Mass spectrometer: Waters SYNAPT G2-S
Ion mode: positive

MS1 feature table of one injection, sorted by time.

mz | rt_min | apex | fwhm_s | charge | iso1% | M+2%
126.022 | 10.03 | 1.0e3 | 9 | - | - | -
658.974 | 10.03 | 9.9e2 | 8 | - | - | -
170.035 | 10.03 | 8.3e2 | 8 | - | - | -
142.035 | 10.03 | 7.1e2 | 8 | - | - | -
212.042 | 10.03 | 6.8e2 | 7 | - | - | -
143.019 | 10.03 | 6.2e2 | 10 | - | - | -
756.959 | 10.03 | 5.1e2 | 8 | - | - | -
161.980 | 10.05 | 1.3e3 | 13 | - | - | -
446.986 | 10.05 | 8.9e2 | 5 | - | - | -
347.092 | 10.05 | 8.1e2 | 16 | 1 | 36 | -
405.099 | 10.05 | 7.8e2 | 10 | - | - | -
191.102 | 10.05 | 6.7e2 | 11 | - | - | -
152.037 | 10.05 | 6.1e2 | 9 | - | - | -
208.969 | 10.05 | 5.3e2 | 11 | - | - | -
527.476 | 10.05 | 4.8e2 | 5 | - | - | -
432.926 | 10.06 | 1.2e3 | 15 | 1 | 47 | -
389.113 | 10.06 | 1.2e3 | 16 | - | - | -
171.032 | 10.06 | 6.7e2 | 9 | - | - | -
722.927 | 10.06 | 5.6e2 | 9 | - | - | -
120.954 | 10.06 | 5.4e2 | 10 | - | - | -
410.956 | 10.08 | 1.7e3 | 20 | 1 | 22 | -
239.138 | 10.08 | 6.6e2 | 14 | - | - | -
143.032 | 10.08 | 5.0e2 | 5 | - | - | -
833.238 | 10.10 | 1.4e3 | 142 | - | - | -
615.035 | 10.10 | 1.1e3 | 5 | - | - | -
400.995 | 10.11 | 1.1e3 | 8 | - | - | -
197.140 | 10.11 | 8.7e2 | 15 | - | - | -
389.116 | 10.13 | 1.1e3 | 7 | 1 | 36 | -
431.005 | 10.13 | 1.0e3 | 6 | - | - | -
305.144 | 10.13 | 4.9e2 | 5 | - | - | -
125.000 | 10.15 | 8.3e2 | 7 | - | - | -
318.201 | 10.15 | 6.2e2 | 4 | - | - | -
323.143 | 10.15 | 5.8e2 | 7 | - | - | -
313.138 | 10.15 | 5.6e2 | 17 | - | - | -
573.265 | 10.15 | 5.3e2 | 16 | - | - | -
116.071 | 10.17 | 1.9e3 | 18 | - | - | -
158.092 | 10.17 | 1.8e3 | 17 | - | - | -
684.253 | 10.17 | 1.4e3 | 9 | 1 | 19 | -
223.144 | 10.17 | 7.8e2 | 20 | - | - | -
227.109 | 10.17 | 5.1e2 | 13 | - | - | -
834.237 | 10.18 | 1.4e3 | 145 | - | - | -
249.071 | 10.18 | 1.3e3 | 15 | - | - | -
133.097 | 10.18 | 8.6e2 | 5 | - | - | -
347.168 | 10.18 | 6.3e2 | 10 | - | - | -
333.070 | 10.18 | 5.1e2 | 5 | - | - | -
463.067 | 10.18 | 4.9e2 | 13 | - | - | -
245.124 | 10.20 | 1.6e3 | 6 | - | - | -
206.044 | 10.20 | 5.3e2 | 15 | - | - | -
126.056 | 10.22 | 8.0e2 | 16 | - | - | -
218.149 | 10.22 | 5.9e2 | 8 | - | - | -
273.118 | 10.22 | 5.2e2 | 13 | - | - | -
267.134 | 10.22 | 4.8e2 | 32 | - | - | -
695.339 | 10.26 | 1.2e3 | 7 | 2 | 84 | -
356.059 | 10.26 | 6.4e2 | 11 | - | - | -
572.769 | 10.26 | 6.3e2 | 9 | - | - | -
279.093 | 10.26 | 5.0e2 | 38 | - | - | -
333.176 | 10.28 | 4.9e2 | 11 | - | - | -
130.097 | 10.30 | 1.0e3 | 17 | - | - | -
572.763 | 10.30 | 7.8e2 | 16 | - | - | -
134.044 | 10.30 | 5.1e2 | 16 | - | - | -
238.107 | 10.31 | 7.3e2 | 10 | - | - | -
331.134 | 10.33 | 2.3e3 | 11 | - | - | -
715.186 | 10.33 | 1.1e3 | 9 | - | - | -
256.117 | 10.33 | 1.1e3 | 15 | 1 | 19 | -
193.133 | 10.33 | 8.9e2 | 11 | - | - | -
212.128 | 10.33 | 8.7e2 | 13 | - | - | -
241.103 | 10.33 | 8.0e2 | 11 | - | - | -
146.081 | 10.33 | 6.1e2 | 14 | - | - | -
211.105 | 10.33 | 4.8e2 | 14 | - | - | -
275.149 | 10.35 | 9.4e2 | 11 | - | - | -
176.106 | 10.35 | 6.3e2 | 14 | - | - | -
164.107 | 10.37 | 1.1e3 | 12 | - | - | -
194.117 | 10.37 | 8.2e2 | 12 | 1 | 23 | -
228.123 | 10.37 | 8.0e2 | 12 | - | - | -
179.118 | 10.37 | 6.9e2 | 10 | - | - | -
643.109 | 10.37 | 5.6e2 | 8 | - | - | -
631.310 | 10.37 | 5.6e2 | 16 | 2 | 67 | -
127.024 | 10.37 | 5.0e2 | 7 | - | - | -
110.060 | 10.38 | 1.4e3 | 16 | - | - | -
161.980 | 10.38 | 9.5e2 | 12 | - | - | -
356.057 | 10.38 | 9.4e2 | 16 | - | - | -
180.974 | 10.38 | 6.2e2 | 17 | - | - | -
631.303 | 10.38 | 5.6e2 | 14 | 2 | 67 | -
245.112 | 10.38 | 4.8e2 | 12 | - | - | -
349.119 | 10.38 | 4.8e2 | 9 | - | - | -
429.110 | 10.40 | 2.2e3 | 14 | 1 | 29 | -
180.102 | 10.40 | 1.6e3 | 11 | 1 | 17 | -
246.133 | 10.40 | 1.6e3 | 19 | - | - | -
237.123 | 10.40 | 1.1e3 | 13 | - | - | -
293.159 | 10.40 | 1.1e3 | 12 | - | - | -
574.279 | 10.40 | 1.0e3 | 5 | 1 | 22 | -
639.291 | 10.40 | 9.0e2 | 11 | 1 | 48 | -
457.202 | 10.40 | 8.3e2 | 11 | - | - | -
835.238 | 10.40 | 8.0e2 | 7 | - | - | -
332.136 | 10.40 | 7.4e2 | 10 | - | - | -
515.535 | 10.40 | 7.3e2 | 8 | - | - | -
525.160 | 10.40 | 6.9e2 | 14 | - | - | -
230.138 | 10.40 | 5.4e2 | 16 | - | - | -
348.124 | 10.40 | 5.2e2 | 13 | - | - | -
333.133 | 10.40 | 5.2e2 | 13 | - | - | -
229.154 | 10.40 | 5.1e2 | 12 | - | - | -
598.281 | 10.42 | 1.0e3 | 14 | 2 | 56 | -
208.097 | 10.42 | 9.1e2 | 12 | - | - | -
210.112 | 10.42 | 8.2e2 | 16 | - | - | -
332.152 | 10.42 | 5.9e2 | 9 | - | - | -
241.118 | 10.42 | 4.9e2 | 7 | - | - | -
427.092 | 10.43 | 7.1e2 | 5 | - | - | -
459.475 | 10.43 | 5.5e2 | 22 | - | - | -
519.240 | 10.45 | 5.9e2 | 9 | - | - | -
144.138 | 10.47 | 1.9e3 | 21 | - | - | -
666.242 | 10.47 | 1.9e3 | 13 | 1 | 35 | 14
233.149 | 10.47 | 1.1e3 | 16 | 1 | 20 | -
788.171 | 10.47 | 6.6e2 | 12 | - | - | -
209.128 | 10.49 | 1.5e3 | 23 | - | - | -
430.197 | 10.49 | 1.2e3 | 7 | 2 | 57 | -
678.203 | 10.49 | 4.8e2 | 8 | - | - | -
787.172 | 10.51 | 1.7e3 | 12 | 1 | 32 | 24
389.130 | 10.53 | 1.6e3 | 6 | - | - | -
337.172 | 10.53 | 5.6e2 | 8 | - | - | -
317.151 | 10.55 | 6.4e2 | 17 | - | - | -
560.265 | 10.55 | 5.9e2 | 10 | - | - | -
687.252 | 10.55 | 5.6e2 | 10 | - | - | -
301.150 | 10.57 | 7.8e2 | 18 | - | - | -
617.238 | 10.57 | 5.5e2 | 6 | - | - | -
145.049 | 10.58 | 2.2e3 | 11 | 1 | 15 | -
127.039 | 10.58 | 9.7e2 | 11 | - | - | -
527.155 | 10.58 | 8.5e2 | 8 | - | - | -
307.102 | 10.58 | 6.5e2 | 11 | - | - | -
678.213 | 10.58 | 6.4e2 | 10 | 2 | 83 | -
687.200 | 10.58 | 5.9e2 | 25 | 1 | 57 | -
260.196 | 10.60 | 1.3e3 | 14 | - | - | -
667.224 | 10.60 | 7.9e2 | 9 | - | - | -
289.091 | 10.60 | 7.5e2 | 11 | - | - | -
114.091 | 10.60 | 5.0e2 | 20 | - | - | -
159.113 | 10.62 | 2.0e3 | 23 | 1 | 12 | -
423.190 | 10.63 | 8.7e2 | 5 | 2 | 41 | -
499.222 | 10.63 | 6.6e2 | 19 | - | - | -
331.146 | 10.65 | 8.6e2 | 11 | - | - | -
374.244 | 10.65 | 6.5e2 | 9 | - | - | -
372.188 | 10.65 | 5.5e2 | 23 | 2 | 71 | -
361.107 | 10.67 | 5.9e2 | 8 | - | - | -
144.102 | 10.69 | 8.7e2 | 32 | - | - | -
208.169 | 10.72 | 4.8e2 | 17 | - | - | -
267.132 | 10.75 | 4.8e2 | 18 | - | - | -
138.055 | 10.80 | 5.5e2 | 17 | - | - | -
251.160 | 10.82 | 5.1e2 | 20 | - | - | -
145.097 | 10.83 | 1.5e3 | 12 | - | - | -
243.074 | 10.83 | 1.1e3 | 12 | - | - | -
357.183 | 10.83 | 7.4e2 | 26 | - | - | -
606.276 | 10.85 | 5.2e2 | 7 | - | - | -
435.204 | 10.85 | 5.0e2 | 11 | 2 | 55 | -
459.474 | 10.87 | 6.9e2 | 28 | - | - | -
245.185 | 10.87 | 5.1e2 | 24 | - | - | -
458.079 | 10.87 | 5.0e2 | 7 | - | - | -
244.173 | 10.92 | 1.9e3 | 19 | - | - | -
303.246 | 10.92 | 1.1e3 | 16 | - | - | -
199.180 | 10.92 | 7.8e2 | 22 | - | - | -
386.204 | 10.92 | 5.0e2 | 23 | - | - | -
835.234 | 10.94 | 7.9e2 | 6 | - | - | -
726.832 | 10.94 | 5.3e2 | 7 | 2 | 88 | -
128.623 | 10.95 | 2.5e3 | 23 | - | - | -
129.124 | 10.95 | 4.9e2 | 12 | - | - | -
114.128 | 10.97 | 1.1e3 | 23 | - | - | -
199.144 | 10.97 | 9.6e2 | 19 | - | - | -
359.160 | 10.97 | 7.4e2 | 5 | - | - | -
240.268 | 10.99 | 1.3e3 | 112 | - | - | -
229.154 | 10.99 | 8.3e2 | 20 | - | - | -
717.311 | 10.99 | 5.6e2 | 5 | - | - | -
267.133 | 10.99 | 5.6e2 | 9 | - | - | -
323.641 | 10.99 | 5.1e2 | 5 | - | - | -
605.275 | 11.01 | 2.3e3 | 13 | 2 | 69 | -
375.222 | 11.01 | 1.3e3 | 6 | - | - | -
130.122 | 11.01 | 1.1e3 | 18 | - | - | -
486.501 | 11.02 | 9.9e2 | 105 | - | - | -
131.089 | 11.02 | 6.0e2 | 20 | - | - | -
144.617 | 11.07 | 7.9e2 | 12 | - | - | -
158.117 | 11.07 | 7.3e2 | 16 | - | - | -
179.128 | 11.09 | 1.8e3 | 12 | 2 | 16 | -
687.199 | 11.09 | 6.9e2 | 15 | - | - | -
755.340 | 11.10 | 7.7e2 | 11 | 2 | 75 | -
242.641 | 11.17 | 1.2e3 | 15 | - | - | -
484.275 | 11.19 | 9.7e2 | 14 | - | - | -
250.094 | 11.19 | 7.1e2 | 12 | - | - | -
578.763 | 11.19 | 5.2e2 | 12 | - | - | -
684.200 | 11.21 | 2.6e3 | 147 | - | - | -
300.154 | 11.21 | 6.0e2 | 17 | - | - | -
298.096 | 11.22 | 4.8e2 | 20 | - | - | -
250.093 | 11.24 | 9.5e2 | 20 | - | - | -
185.128 | 11.24 | 7.5e2 | 21 | - | - | -
826.381 | 11.26 | 1.1e3 | 4 | - | - | -
210.112 | 11.26 | 7.4e2 | 47 | - | - | -
487.156 | 11.26 | 5.6e2 | 16 | - | - | -
334.337 | 11.27 | 1.5e3 | 101 | - | - | -
459.197 | 11.27 | 7.3e2 | 12 | - | - | -
255.105 | 11.27 | 6.6e2 | 12 | - | - | -
825.878 | 11.27 | 6.1e2 | 5 | 1 | 39 | -
836.236 | 11.27 | 5.0e2 | 14 | - | - | -
369.248 | 11.29 | 2.6e3 | 20 | 1 | 25 | -
760.218 | 11.34 | 1.5e3 | 57 | - | - | -
578.263 | 11.34 | 1.1e3 | 10 | 2 | 67 | -
